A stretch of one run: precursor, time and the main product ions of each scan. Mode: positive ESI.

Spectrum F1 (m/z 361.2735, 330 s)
359.2169;1.00
327.2272;0.82
316.2510;0.62
310.1628;0.77
289.1659;0.54
281.1759;0.67
274.9385;0.53
254.9149;0.62
253.9786;0.67
245.9976;0.53
206.1628;0.70
203.1173;0.60
195.1242;0.72
187.1119;0.60
183.9600;0.69
173.1322;0.62
160.0881;0.56
158.9673;0.63

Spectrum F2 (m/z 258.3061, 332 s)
256.3011;0.48
256.2574;0.94
237.0741;0.65
236.9424;0.81
219.0947;1.00
216.9308;0.60
215.1060;0.52
197.0179;0.56
191.1071;0.47
189.1733;0.48
183.1139;0.56
160.1338;0.58
157.1016;0.57
146.9995;0.46
139.1136;0.51
133.1040;0.45
105.0731;0.73
101.9536;0.49

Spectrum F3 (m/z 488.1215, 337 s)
485.3279;0.91
485.2821;0.68
471.2235;0.67
469.2000;0.68
454.0829;0.83
452.0925;0.84
450.3647;0.61
427.7406;0.61
419.1739;1.00
413.3093;0.61
406.1754;0.79
399.1973;0.67
342.1220;0.81
339.2277;0.63
271.2143;0.67
267.1208;0.68
173.0965;0.81
129.0450;0.71

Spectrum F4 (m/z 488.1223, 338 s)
486.3286;0.47
486.2944;0.40
486.2247;0.40
485.3257;1.00
454.0863;0.52
452.0897;0.63
442.1908;0.82
437.1825;0.41
426.3383;0.43
424.1817;0.45
383.1623;0.52
365.1467;0.75
342.1304;0.80
209.0160;0.45
208.0993;0.37
199.1477;0.37
186.0960;0.37
177.0612;0.40

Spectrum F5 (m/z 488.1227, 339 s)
459.2323;0.46
457.2045;0.27
454.1065;0.30
452.0881;0.56
451.2512;0.30
449.0349;0.29
447.1575;0.32
442.1883;0.41
401.1775;0.42
383.1631;0.36
358.0619;0.32
341.1967;0.36
214.2694;0.28
211.0747;0.27
170.1066;0.27
164.1021;0.34
129.0502;1.00
125.0596;0.27

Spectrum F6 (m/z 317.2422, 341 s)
315.2278;1.00
315.1950;0.32
307.1848;0.25
305.1864;0.21
299.2008;0.23
298.6763;0.20
283.8853;0.21
278.1284;0.26
277.1802;0.21
276.1245;0.24
226.8710;0.21
221.1475;0.20
204.0430;0.26
200.1425;0.25
184.0952;0.24
166.9963;0.23
160.0833;0.27
149.0596;0.33

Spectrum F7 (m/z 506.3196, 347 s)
504.0787;1.00
447.7993;0.20
387.1393;0.28
382.1912;0.21
380.1901;0.21
379.7406;0.19
371.1641;0.26
367.0266;0.21
348.1741;0.20
317.0478;0.23
251.0981;0.23
246.0632;0.26
245.1153;0.22
235.0713;0.20
181.0730;0.20
177.0474;0.20
131.0549;0.19
129.0477;0.23

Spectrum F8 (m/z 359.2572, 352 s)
357.1480;0.62
349.1068;0.63
341.0714;0.66
321.0963;0.73
315.1873;0.62
295.1724;0.62
291.1354;0.62
263.9460;0.60
245.1156;1.00
229.0491;0.78
226.9550;0.59
223.9108;0.82
208.0186;0.70
185.0846;0.79
183.1138;0.58
141.1461;0.70
135.1155;0.59
91.0530;0.62

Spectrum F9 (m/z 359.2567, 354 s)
357.1498;1.00
341.1852;0.66
340.1716;0.70
312.1602;0.77
300.9228;0.73
292.0901;0.78
285.1370;0.69
283.1783;0.73
279.1936;0.92
275.1236;0.67
245.1186;0.81
240.0518;0.66
222.9085;0.70
222.1338;0.69
209.1420;0.64
203.0636;0.89
193.0206;0.73
123.0427;0.73

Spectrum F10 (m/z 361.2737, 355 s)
359.2186;1.00
345.1656;0.12
333.2090;0.12
322.0699;0.13
300.1150;0.12
299.1988;0.12
297.7962;0.12
295.2095;0.14
293.1653;0.12
253.0345;0.13
249.1847;0.12
239.0322;0.12
226.9557;0.15
219.1338;0.12
163.1106;0.11
159.0777;0.15
158.9673;0.20
123.1155;0.14

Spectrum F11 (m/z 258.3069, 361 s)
256.3010;1.00
256.2686;0.15
256.1395;0.15
251.1329;0.16
227.2336;0.21
222.1663;0.18
219.1015;0.35
217.1005;0.17
190.1645;0.19
183.0517;0.16
166.0282;0.16
150.9040;0.17
147.1199;0.17
135.1154;0.29
120.0005;0.16
118.9457;0.16
116.9125;0.17
99.1146;0.17

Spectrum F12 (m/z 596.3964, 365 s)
568.3387;0.22
484.2552;0.14
483.2508;0.38
407.3508;0.14
384.1988;0.14
383.1960;0.49
379.1822;0.18
377.7078;0.14
364.1905;0.18
363.1908;1.00
336.3911;0.13
301.1552;0.14
264.1410;0.15
263.1368;0.24
256.1284;0.17
250.1091;0.18
236.1280;0.17
196.1323;0.27

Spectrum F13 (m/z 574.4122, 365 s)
518.1941;0.22
475.2081;0.25
447.2759;0.25
389.2134;0.22
361.2252;0.29
346.1238;0.24
333.2091;0.23
321.1672;0.22
270.1723;0.28
262.1385;0.27
249.1220;0.28
248.1338;0.23
214.1443;1.00
199.1499;0.24
196.1331;0.33
186.1461;0.25
168.1371;0.36
165.0452;0.26

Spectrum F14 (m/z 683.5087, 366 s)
681.4703;0.87
681.3820;1.00
598.3354;0.85
597.3283;0.83
575.8128;0.87
556.2957;0.93
532.2613;0.96
419.6626;0.85
357.1488;0.83
355.1662;0.91
332.1059;0.83
320.1518;0.83
315.7348;0.96
223.0896;0.85
172.1182;0.85
160.9503;0.87
147.0234;0.87
135.1107;0.85

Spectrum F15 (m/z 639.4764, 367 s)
637.3625;1.00
621.3488;0.50
601.4111;0.46
560.2313;0.47
553.2844;0.44
524.3456;0.47
514.3790;0.49
442.4477;0.47
436.3625;0.44
433.1017;0.51
403.2255;0.48
360.2280;0.52
304.0821;0.52
297.0745;0.64
259.0201;0.51
234.1116;0.49
233.9108;0.44
226.9610;0.47

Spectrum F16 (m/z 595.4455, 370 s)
485.2895;0.68
483.2578;0.61
458.6562;0.71
439.8731;0.62
383.1938;0.64
363.1844;0.87
319.1098;0.55
317.1145;1.00
315.3780;0.54
309.1827;0.53
285.0732;0.70
269.1147;0.56
238.1198;0.57
214.1206;0.53
199.0771;0.62
197.1363;0.55
129.0515;0.70
117.0675;0.69

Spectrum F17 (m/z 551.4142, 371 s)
526.0140;0.92
500.8586;0.83
498.2303;0.80
488.4855;0.85
486.2190;0.92
482.2740;1.00
472.2635;0.77
386.9947;0.90
383.2034;0.77
376.7032;0.80
313.2719;0.85
271.0857;0.82
241.1165;0.85
227.1257;0.80
195.9396;0.83
184.1086;0.75
127.9957;0.80
121.0600;0.77

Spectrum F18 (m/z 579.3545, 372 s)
577.2654;0.08
560.5323;0.10
534.2418;0.09
533.7314;0.10
409.0354;0.09
379.2486;0.09
354.8852;0.08
353.1593;0.09
347.0945;0.09
302.1433;0.12
301.1401;1.00
289.1796;0.12
285.0328;0.09
281.0894;0.08
251.8397;0.09
242.1991;0.09
135.0507;0.08
129.0514;0.09

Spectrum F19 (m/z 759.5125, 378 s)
756.4205;0.20
741.5042;0.17
646.3610;0.28
600.3504;0.27
599.3531;0.78
598.3446;1.00
595.3124;0.17
307.2301;0.18
302.1490;0.26
301.1380;0.34
300.1015;0.18
287.2037;0.19
281.1095;0.17
274.1492;0.19
169.1010;0.26
145.0638;0.18
139.0430;0.17
132.0935;0.23

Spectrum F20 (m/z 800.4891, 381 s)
800.4946;0.17
789.0383;0.10
758.3240;0.11
687.1702;0.11
460.1739;0.14
443.1669;0.16
442.1489;0.24
381.2367;0.48
377.2364;0.10
351.1062;0.11
288.9260;0.12
269.1890;0.11
269.1535;0.17
268.1499;1.00
245.1902;0.11
234.2150;0.11
223.1513;0.11
167.0708;0.12

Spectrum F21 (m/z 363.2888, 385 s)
361.2371;1.00
351.8672;0.38
346.1837;0.38
326.0571;0.39
316.2871;0.41
303.1254;0.38
286.3037;0.89
280.1465;0.39
279.2015;0.48
241.8063;0.37
232.2190;0.47
213.9374;0.48
204.9281;0.40
197.0694;0.37
186.0931;0.37
185.0775;0.54
149.1326;0.37
133.1040;0.36

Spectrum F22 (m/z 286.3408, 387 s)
284.3337;1.00
284.2928;1.00
284.2622;0.61
269.3100;0.34
268.2564;0.39
266.0904;0.41
253.1363;0.39
249.8327;0.39
243.1850;0.54
243.1323;0.39
240.2432;0.39
231.1529;0.39
216.1081;0.40
212.1977;0.35
163.1491;0.35
153.9158;0.39
136.9861;0.34
109.0650;0.43

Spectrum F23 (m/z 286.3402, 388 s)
284.2965;0.77
284.2754;0.81
284.1756;0.88
284.1473;0.86
268.2602;0.75
262.1489;0.84
249.0850;0.77
235.0750;0.88
234.1454;1.00
231.1465;0.84
223.0337;0.75
220.9424;0.82
211.1441;0.74
208.9842;0.95
206.1177;0.82
171.1099;0.75
159.1108;0.82
80.8975;0.74

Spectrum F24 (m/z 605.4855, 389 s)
603.4337;0.80
584.5126;0.82
527.1658;0.85
511.2392;0.71
465.3328;0.76
447.2786;0.82
442.1302;0.82
425.8246;0.71
388.8766;1.00
384.2097;0.85
305.0999;0.95
277.1807;0.78
275.0515;0.73
249.1698;0.87
175.1126;0.89
169.0677;0.89
131.0872;0.85
129.0426;0.75

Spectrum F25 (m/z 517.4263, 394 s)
509.2646;0.70
499.3695;0.76
480.4925;0.94
446.2091;0.74
436.1623;0.74
418.8883;0.76
372.6705;0.68
318.9886;0.76
289.1388;0.74
264.2204;1.00
231.0647;0.68
225.0821;0.68
218.9630;0.77
197.1333;0.68
189.0329;0.79
183.0974;0.71
133.0647;0.71
129.0518;0.76

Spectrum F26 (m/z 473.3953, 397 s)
471.3260;1.00
470.2995;0.49
454.3590;0.52
453.3328;0.51
415.1618;0.51
412.6682;0.45
411.1781;0.84
406.2345;0.82
405.1605;0.50
391.1383;0.50
360.8777;0.73
328.1828;0.58
312.1172;0.53
278.8948;0.50
265.2431;0.47
260.9090;0.44
169.0204;0.51
135.0481;0.44

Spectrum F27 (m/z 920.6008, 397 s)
790.0038;0.98
699.8646;0.78
674.0257;0.85
621.2625;0.94
593.2931;0.85
545.3212;1.00
517.3692;0.85
485.3036;0.87
466.4002;0.78
434.1445;0.83
423.2073;0.83
389.1889;0.80
315.0381;0.94
287.1154;0.80
275.1163;0.81
271.0916;0.81
185.1328;0.81
164.1132;0.76

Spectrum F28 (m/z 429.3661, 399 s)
427.2327;0.55
426.3653;0.53
410.3136;0.67
409.3039;1.00
385.1685;0.56
349.1619;0.47
313.2892;0.48
312.3003;0.52
286.2195;0.47
286.1354;0.55
268.0407;0.66
265.2433;0.46
257.0636;0.47
220.9312;0.47
199.1420;0.53
196.8623;0.60
173.1140;0.45
145.1044;0.46

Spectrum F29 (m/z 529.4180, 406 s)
527.2833;0.29
510.2802;0.29
499.3989;0.29
499.3535;0.29
497.3359;1.00
489.2069;0.35
468.3214;0.42
456.0432;0.43
375.0521;0.32
332.2329;0.47
224.1489;0.31
221.0940;0.30
220.0971;0.82
179.1505;0.37
153.0774;0.36
151.0214;0.32
133.0947;0.31
109.1106;0.49

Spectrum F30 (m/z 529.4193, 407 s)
527.2593;0.22
526.1451;0.22
499.3443;0.56
497.3369;1.00
468.3280;0.21
467.3235;0.41
465.3074;0.61
461.6725;0.24
449.4336;0.32
409.2597;0.28
403.3201;0.21
354.2511;0.21
285.2404;0.21
276.7688;0.24
232.1393;0.24
220.0937;0.66
178.0837;0.25
152.0694;0.21

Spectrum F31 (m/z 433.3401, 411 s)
430.3311;0.80
412.3213;0.48
402.1070;0.48
362.1370;0.52
349.0877;0.51
321.2135;0.53
315.3777;0.49
311.2933;0.63
299.1334;0.50
292.8315;0.61
251.0886;0.46
245.1900;0.51
226.9520;1.00
185.0654;0.62
179.7794;0.62
154.9837;0.63
141.1648;0.53
110.0165;0.54

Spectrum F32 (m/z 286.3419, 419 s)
284.3297;1.00
284.2949;0.32
275.1687;0.12
270.3187;0.11
269.2271;0.14
269.1521;0.13
268.2981;0.11
260.9375;0.15
231.9087;0.13
225.0129;0.13
220.9410;0.16
182.1612;0.11
176.1558;0.11
148.1881;0.14
139.1059;0.10
98.0160;0.12
97.0649;0.10
48.9089;0.10

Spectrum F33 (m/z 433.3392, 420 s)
382.4196;0.58
378.1128;0.65
375.2166;0.59
364.1608;0.66
352.6796;0.80
337.2007;0.63
313.2990;0.54
311.2883;0.72
303.1884;0.79
294.9080;0.62
288.9181;0.56
226.9498;1.00
223.0651;0.77
220.9543;0.62
159.1132;0.62
138.0214;0.72
135.0826;0.82
99.0410;0.70

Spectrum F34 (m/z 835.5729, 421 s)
833.4663;1.00
783.3731;0.40
659.3458;0.54
657.4550;0.36
609.3119;0.39
591.3168;0.52
566.2527;0.35
553.3043;0.41
503.2957;0.36
485.2265;0.50
417.1747;0.37
378.8639;0.39
369.1481;0.37
313.2734;0.46
273.0902;0.36
237.1712;0.42
158.9662;0.38
139.1177;0.38

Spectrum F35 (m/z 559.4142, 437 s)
557.2147;0.78
487.8644;0.57
480.7839;0.57
474.8558;0.79
449.4378;0.58
445.3177;0.66
445.1875;0.60
424.8952;0.60
369.1559;0.68
357.1368;0.70
288.9217;1.00
228.1759;0.81
226.9582;0.60
218.9067;0.51
193.1970;0.51
182.1586;0.66
179.0036;0.66
135.0781;0.58

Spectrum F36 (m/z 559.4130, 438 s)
547.7811;0.60
521.1544;0.59
498.3396;0.63
469.2571;0.51
440.8025;0.53
422.8629;0.52
362.1550;0.57
357.1552;0.60
353.0534;0.60
306.8489;0.51
288.9177;0.57
240.8791;0.59
238.9762;0.56
220.9277;1.00
191.0622;0.72
171.0152;0.59
169.1003;0.75
142.0358;0.68

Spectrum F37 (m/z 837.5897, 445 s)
835.4821;1.00
749.4088;0.39
637.3314;0.65
624.4015;0.42
620.3195;0.47
619.3027;0.43
611.3841;0.43
593.3358;0.40
587.8428;0.46
576.0497;0.40
537.2355;0.45
425.1844;0.39
423.2017;0.39
391.1928;0.40
290.1708;0.50
226.9480;0.83
169.0486;0.46
106.9492;0.39

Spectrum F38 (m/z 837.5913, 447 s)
835.4807;0.75
827.1443;0.43
750.4135;0.55
749.4824;0.42
749.4041;0.63
731.3966;0.41
721.2485;0.41
702.8519;0.48
661.3107;0.88
637.3173;0.48
539.3057;0.49
497.2347;0.45
473.2025;1.00
437.1885;0.44
371.1695;0.40
267.1485;0.49
226.9566;0.59
185.9268;0.55

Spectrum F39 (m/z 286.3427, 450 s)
284.3331;0.61
284.2940;1.00
284.1723;0.37
275.1553;0.51
204.8813;0.32
200.0711;0.39
171.1114;0.41
141.1667;0.41
111.8624;0.34

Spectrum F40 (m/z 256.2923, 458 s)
249.7621;0.56
246.1902;0.50
237.0422;0.51
232.0236;0.56
230.9883;0.54
220.1651;0.56
215.1077;0.54
214.9210;0.52
193.1330;0.48
186.9997;0.48
135.0801;0.61
130.1267;0.62
125.1389;0.57
116.1087;0.56
113.9237;0.64
103.0954;0.50
102.0938;1.00
93.0749;0.71

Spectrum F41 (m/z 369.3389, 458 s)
367.2823;0.46
367.1891;0.72
331.2204;0.82
327.1952;0.93
326.9289;0.94
323.2231;0.70
273.1819;0.78
238.1616;0.94
234.2932;0.91
216.9237;1.00
204.8870;0.67
191.2160;0.87

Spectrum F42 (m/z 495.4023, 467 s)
493.3361;0.40
478.3333;1.00
477.3296;0.76
466.0338;0.41
439.2076;0.31
430.9157;0.32
421.8034;0.36
377.2191;0.60
368.9296;0.42
362.9326;0.36
313.2757;0.50
301.2731;0.40
299.1907;0.43
297.2425;0.32
288.9273;0.40
236.7940;0.32
226.9529;0.64
198.1339;0.32

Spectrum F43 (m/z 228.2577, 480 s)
226.1124;0.45
226.0346;0.45
212.1501;0.55
210.2248;0.52
204.9810;0.47
203.1392;0.57
195.8106;0.44
187.9887;0.49
186.9558;0.80
181.1098;0.44
180.0056;0.52
161.9711;0.51
145.9536;0.71
145.9303;1.00
143.9366;0.47
131.0066;0.53
128.8769;0.68
97.0981;0.54

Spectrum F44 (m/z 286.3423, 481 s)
284.3299;0.50
284.2939;1.00
268.2986;0.32
265.8974;0.22
253.1475;0.25
229.9401;0.40

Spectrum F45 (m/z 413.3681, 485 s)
411.3218;0.72
395.3302;0.79
375.3124;0.74
373.3222;0.95
373.2799;0.83
371.1589;0.98
364.3577;0.74
363.8945;0.76
334.9788;0.71
334.9132;0.71
322.1757;1.00
302.2477;0.72
283.2338;1.00
278.9106;0.86
243.1308;0.72
231.1696;0.83
157.1007;0.79
140.9870;0.71

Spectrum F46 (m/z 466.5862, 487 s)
451.1387;0.85
422.8301;0.79
401.1647;0.77
394.3592;1.00
370.1462;0.91
360.8988;0.77
354.2094;0.87
344.6916;1.00
338.0429;0.79
310.8595;0.87
262.8662;0.77
239.9769;0.83
238.9890;0.79
218.9359;0.83
209.1210;0.79
189.1609;0.77
183.0834;0.75
131.0135;0.81

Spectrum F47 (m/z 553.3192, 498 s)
534.5517;0.36
519.0116;0.35
474.8675;0.35
418.2066;0.46
414.8767;0.42
380.8679;0.36
375.0502;0.38
373.2691;1.00
372.8916;0.38
371.2473;0.41
336.8712;0.38
281.9123;0.36
271.2578;0.39
240.1121;0.43
233.1370;0.38
229.1561;0.41
226.9506;0.42
214.0640;0.35

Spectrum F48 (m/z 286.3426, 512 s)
284.3298;0.83
284.2965;1.00
269.2235;0.38
259.1628;0.49
259.1276;0.35
243.2456;0.43
243.1463;0.32
241.1864;0.34
237.9128;0.32
220.9318;0.37
197.1241;0.41
153.1038;0.34
146.1146;0.38
129.0937;0.42
127.8893;0.42
113.0567;0.38
103.0771;0.39
62.0916;0.36

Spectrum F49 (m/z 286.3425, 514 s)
284.2980;1.00
284.1491;0.42
276.1764;0.64
268.2985;0.43
259.3235;0.58
257.0950;0.50
244.1686;0.67
220.9301;0.47
210.1093;0.56
209.1384;0.69
197.2529;0.53
162.1131;0.41
159.1250;0.42
71.0078;0.43

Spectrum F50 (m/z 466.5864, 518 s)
463.1740;0.36
453.3465;0.53
448.8978;0.34
436.2320;0.39
428.7054;0.41
421.3547;0.52
416.3704;0.40
397.3761;0.34
381.2611;0.36
376.6673;0.39
333.2409;0.34
332.9468;0.36
312.0534;0.34
300.1970;0.45
250.1997;0.46
175.8180;0.33
131.0409;0.44
129.0468;1.00

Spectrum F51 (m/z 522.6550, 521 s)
520.5801;0.59
508.5064;0.66
503.5005;0.63
502.4384;0.54
502.3805;0.61
485.3691;1.00
484.1176;0.71
452.3142;0.71
438.3618;0.84
385.7415;0.69
373.8955;0.54
284.2998;0.69
270.3161;1.00
266.2902;0.89
253.0336;0.66
251.0909;0.70
228.9937;0.74
133.0826;0.53

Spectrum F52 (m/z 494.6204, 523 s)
491.4301;0.58
461.2274;0.80
458.1090;0.63
362.9277;0.68
361.2240;0.70
356.9071;0.60
301.1456;1.00
295.0446;0.68
288.9251;0.68
270.2761;0.60
259.0959;0.67
257.0948;0.70
242.2849;0.60
240.0940;0.73
232.9339;0.63
226.9482;0.60
215.0320;0.82
208.1382;0.63

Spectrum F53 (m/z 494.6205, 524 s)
492.5449;0.30
492.3364;0.26
490.9932;0.21
456.0854;0.20
425.8013;0.23
410.0604;0.22
381.2839;0.25
369.1935;0.23
362.9199;0.45
344.9907;0.29
297.1843;0.23
292.9156;0.26
288.9211;1.00
287.9616;0.21
276.8378;0.21
255.0251;0.21
226.9466;0.22
107.0849;0.24

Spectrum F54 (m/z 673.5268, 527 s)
591.1122;0.70
565.1363;0.74
458.3169;0.78
433.1735;0.78
398.8877;0.87
362.9195;0.72
314.8358;0.96
312.2884;0.87
301.2107;0.76
284.2927;0.91
267.2843;0.74
264.9247;0.78
243.1710;0.93
241.0101;0.98
215.0520;0.78
207.1658;1.00
186.1542;1.00
158.9640;0.70

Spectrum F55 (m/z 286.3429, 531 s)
284.3294;0.12
284.2944;1.00
284.2325;0.04
263.1531;0.03
261.1461;0.03
256.0428;0.04
253.1189;0.03
220.9303;0.04
144.1371;0.03
97.1040;0.04

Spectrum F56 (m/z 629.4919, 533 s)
627.3940;0.73
531.5340;0.95
501.7739;0.66
424.8929;0.69
380.9459;0.68
356.9180;0.68
342.2502;1.00
288.9178;0.64
261.0787;0.85
235.0368;0.80
226.9508;0.85
214.1603;0.86
201.1279;0.76
179.1444;0.69
175.1325;0.76
175.0982;0.73
160.1202;0.75
158.9616;0.76

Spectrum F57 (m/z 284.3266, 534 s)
282.2752;0.38
278.7179;0.43
265.2585;0.53
261.0335;0.49
253.9014;0.89
250.1425;0.54
248.2486;0.51
243.2487;0.52
230.8762;0.47
223.2520;0.63
220.9244;0.54
217.0496;0.47
211.2149;0.57
201.1306;0.53
186.1841;0.49
181.1981;1.00
130.1221;0.72
129.0666;0.62

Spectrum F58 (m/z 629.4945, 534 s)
626.4855;0.48
612.5609;0.47
612.4167;0.45
559.5265;0.47
520.8265;0.49
498.8941;0.47
490.3714;0.55
424.8958;0.73
405.3996;0.49
356.9103;0.72
356.2415;0.59
336.1012;0.49
329.2063;0.49
328.1890;0.53
323.1585;0.47
288.9236;0.74
227.9573;0.59
220.9356;1.00

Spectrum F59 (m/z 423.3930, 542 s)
421.3302;0.45
421.2263;0.71
404.8437;0.39
403.3279;0.37
401.1251;0.39
357.1439;0.42
353.2928;0.37
349.7043;0.37
305.2026;0.43
288.9185;1.00
285.1059;0.49
255.1049;0.43
251.1795;0.51
244.8500;0.39
223.0652;0.42
220.9307;0.39
175.0643;0.49
158.9644;0.36

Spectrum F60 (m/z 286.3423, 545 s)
284.3252;0.53
284.2937;1.00
276.1795;0.50
271.9173;0.50
269.3152;0.49
268.2974;0.55
243.8886;0.53
243.1311;0.49
235.1010;0.67
224.8994;0.71
220.9340;0.64
214.8890;0.56
213.1599;0.47
210.9203;0.64
206.0736;0.69
183.0457;0.47
144.9530;0.82
113.0631;0.63

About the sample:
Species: Cyanobacteria
Instrument: maXis
Preparation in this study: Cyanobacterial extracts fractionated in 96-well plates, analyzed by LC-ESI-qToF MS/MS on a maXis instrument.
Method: LC-ESI-qToF MS/MS, maXis
Project: Cyanobacteria
